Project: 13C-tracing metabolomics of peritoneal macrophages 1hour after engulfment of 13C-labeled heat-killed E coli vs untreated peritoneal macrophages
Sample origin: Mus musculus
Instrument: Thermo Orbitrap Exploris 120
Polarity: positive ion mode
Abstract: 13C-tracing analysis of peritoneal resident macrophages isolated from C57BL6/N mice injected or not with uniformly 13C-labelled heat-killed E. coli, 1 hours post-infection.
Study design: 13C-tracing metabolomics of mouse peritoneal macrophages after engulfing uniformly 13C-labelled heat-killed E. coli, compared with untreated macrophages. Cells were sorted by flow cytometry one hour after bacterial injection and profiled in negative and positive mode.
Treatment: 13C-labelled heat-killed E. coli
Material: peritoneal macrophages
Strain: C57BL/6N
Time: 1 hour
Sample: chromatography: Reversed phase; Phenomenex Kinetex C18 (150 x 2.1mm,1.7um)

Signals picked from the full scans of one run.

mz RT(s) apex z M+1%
158.961 92 4.0e6 1 3
159.969 92 2.3e6 - -
98.512 92 2.7e7 - -
99.513 92 2.9e6 - -
89.507 93 1.2e7 - -
98.512 94 2.7e7 - -
89.507 96 1.3e7 - -
113.964 96 4.0e6 - -
90.526 96 2.2e6 - -
99.512 97 2.9e6 - -
89.507 98 1.3e7 1 4
89.507 99 1.3e7 - -
89.507 99 1.3e7 - -
89.507 100 1.3e7 - -
110.020 100 1.1e7 - -
99.513 100 2.6e6 - -
89.507 100 1.4e7 - -
98.512 101 3.2e7 1 0
89.507 101 1.6e7 - -
99.513 102 2.5e6 - -
111.020 103 3.1e6 - -
89.507 103 1.6e7 - -
90.526 103 2.2e6 - -
89.507 104 1.7e7 - -
114.092 106 3.6e6 1 6
99.512 106 2.7e6 - -
110.020 106 3.0e7 - -
113.964 106 7.6e6 - -
98.512 107 4.2e7 - -
154.990 108 9.0e6 - -
113.964 108 8.9e6 1 3
109.023 108 2.4e6 - -
110.020 108 4.0e7 - -
97.515 108 2.6e6 - -
89.507 108 2.1e7 - -
102.034 108 2.0e6 - -
131.974 108 1.9e6 - -
98.512 108 4.1e7 - -
141.959 108 4.8e6 - -
113.964 109 9.3e6 1 3
112.018 109 2.6e6 - -
109.023 109 2.8e6 - -
110.020 109 4.6e7 - -
98.512 110 4.2e7 - -
99.014 110 2.8e6 - -
111.020 110 7.3e6 - -
99.512 110 2.2e6 - -
102.034 110 1.9e6 - -
110.020 111 5.3e7 - -
109.023 111 3.4e6 - -
98.512 111 4.2e7 - -
89.507 111 2.3e7 1 2
182.985 111 1.1e7 1 6
154.990 111 1.1e7 1 2
113.964 111 8.9e6 1 3
113.964 113 8.4e6 - -
97.515 113 2.4e6 1 3
111.020 113 7.8e6 - -
110.020 114 5.4e7 - -
89.507 114 2.2e7 - -
111.020 114 8.7e6 - -
110.522 114 4.7e6 - -
524.371 114 3.3e6 1 26
403.233 114 1.7e6 1 23
98.512 114 3.4e7 - -
97.515 115 2.0e6 - -
89.507 116 1.7e7 - -
111.020 116 8.6e6 - -
112.018 116 3.5e6 - -
274.274 117 5.2e6 1 18
427.267 117 9.6e6 1 25
387.274 117 1.9e6 1 25
496.340 118 3.2e6 1 26
111.020 118 7.3e6 - -
407.756 118 2.0e6 1 13
371.316 119 2.0e6 1 23
393.298 119 1.9e6 - -
295.227 120 2.9e6 1 17
89.507 120 8.8e6 - -
331.248 120 6.0e6 1 19
353.230 120 3.6e6 1 18
427.267 120 8.1e6 1 24
405.285 120 2.3e6 1 22
98.512 121 1.4e7 - -
110.020 122 2.1e7 1 0
163.112 123 4.4e6 1 13
734.570 124 3.2e6 1 46
353.230 124 5.8e6 1 18
331.248 124 5.0e6 1 18
813.685 124 2.1e6 1 54
295.227 124 2.0e6 1 18
85.076 124 3.5e6 - -
110.020 125 1.1e7 - -
158.154 126 1.8e7 1 10
85.076 127 2.5e6 - -
415.212 127 1.6e7 1 26
432.238 127 1.2e7 1 28
460.270 127 2.7e6 1 26
437.194 127 9.6e6 1 25
110.020 127 7.8e6 - -
760.586 128 1.1e7 1 49
483.340 128 1.8e6 2 53
786.601 128 5.9e6 1 47
461.327 128 1.9e6 2 48
439.314 129 2.0e6 2 46
413.287 129 2.1e6 1 23
417.301 129 1.7e6 2 39
419.778 129 1.7e6 2 31
179.107 129 5.6e6 1 11
772.543 129 2.1e6 1 37
85.076 130 3.1e6 - -
728.516 130 3.4e6 1 41
684.490 130 5.0e6 1 35
689.445 130 1.9e6 1 39
640.463 130 6.1e6 1 38
645.419 130 2.5e6 1 36
596.437 131 6.6e6 1 35
601.393 131 2.9e6 1 36
83.061 131 2.4e6 - -
552.411 131 6.5e6 1 33
557.366 131 2.7e6 1 32
508.385 131 6.4e6 1 27
326.378 131 1.1e7 1 25
464.358 131 5.0e6 1 24
513.340 131 2.5e6 1 26
420.332 132 3.2e6 1 23
469.314 132 2.4e6 1 26
85.076 132 1.8e6 - -
299.258 133 1.8e6 1 21
195.102 133 3.5e7 1 12
167.070 133 8.9e6 1 10
85.076 135 3.4e6 - -
83.061 135 3.3e6 - -
110.020 136 5.2e6 - -
560.502 137 2.1e6 1 37
83.061 137 2.3e6 1 3
369.352 137 1.7e7 1 30
782.568 137 6.2e6 1 46
808.583 137 3.2e6 1 48
756.552 137 1.7e6 - -
267.172 138 1.9e6 1 13
85.076 139 2.6e6 - -
83.061 139 2.1e6 - -
306.264 140 2.3e6 1 17
399.251 141 8.6e6 1 21
421.233 141 4.2e6 1 20
85.076 141 2.6e6 - -
83.061 141 2.3e6 - -
593.442 144 2.3e6 2 61
85.076 144 3.4e6 1 3
102.128 144 1.7e6 - -
110.020 145 3.0e6 - -
571.429 146 2.5e6 2 61
85.076 147 2.7e6 - -
83.061 147 1.9e6 - -
425.215 147 2.6e6 1 21
549.416 148 2.6e6 2 60
144.982 149 4.2e6 - -
527.403 150 2.4e6 2 59
83.061 150 1.9e6 - -
505.390 151 2.1e6 2 56
102.128 151 1.9e6 - -
110.020 152 2.8e6 - -
85.076 153 2.8e6 - -
378.321 153 1.9e6 1 22
85.076 155 3.2e6 - -
83.061 155 2.3e6 1 2
110.020 155 3.3e6 - -
424.363 156 2.5e6 1 23
429.319 156 2.0e6 1 24
144.982 156 4.1e6 - -
102.128 156 2.0e6 - -
74.096 156 1.9e6 - -
110.020 156 3.9e6 - -
380.337 157 2.8e6 1 22
385.292 157 2.0e6 1 20
130.159 157 2.4e6 - -
110.020 160 5.0e6 - -
144.982 161 4.2e6 - -
102.128 161 2.1e6 - -
98.512 162 2.3e6 - -
110.020 162 5.8e6 - -
85.076 163 4.5e6 1 2
83.061 163 3.1e6 1 3
81.045 164 2.6e6 - -
74.096 165 1.9e6 - -
110.020 165 5.5e6 - -
394.353 165 2.1e6 1 23
355.282 166 2.3e6 1 20
144.982 166 4.5e6 - -
102.128 166 2.0e6 - -
85.076 167 4.4e6 - -
83.061 167 3.0e6 - -
110.020 170 5.1e6 - -
144.982 170 3.8e6 - -
748.528 170 1.8e6 1 46
83.061 172 2.0e6 - -
98.512 173 1.9e6 - -
256.264 173 2.1e6 1 17
144.982 174 4.2e6 - -
